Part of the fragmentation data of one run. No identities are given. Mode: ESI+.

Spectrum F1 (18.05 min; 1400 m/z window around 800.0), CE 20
124.095: 1000

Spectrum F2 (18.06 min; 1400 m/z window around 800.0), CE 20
124.097: 1000

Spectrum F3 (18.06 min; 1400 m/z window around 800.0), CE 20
124.099: 1000

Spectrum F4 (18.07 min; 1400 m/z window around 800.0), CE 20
124.095: 1000

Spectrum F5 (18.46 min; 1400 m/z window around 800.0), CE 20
1483.650: 1000

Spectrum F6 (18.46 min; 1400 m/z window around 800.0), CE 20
1383.713: 1000

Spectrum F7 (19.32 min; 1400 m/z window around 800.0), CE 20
1017.983: 1000

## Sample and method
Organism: Centella asiatica
Acquired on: Waters Synapt-XS
Extract: methanol
Method: HSS T3 C18 reversed phase, positive ESI, Synapt XS
Callus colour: purple
Material: callus
Treatment: white LED light
Sample: sample source: Centella callus
Title: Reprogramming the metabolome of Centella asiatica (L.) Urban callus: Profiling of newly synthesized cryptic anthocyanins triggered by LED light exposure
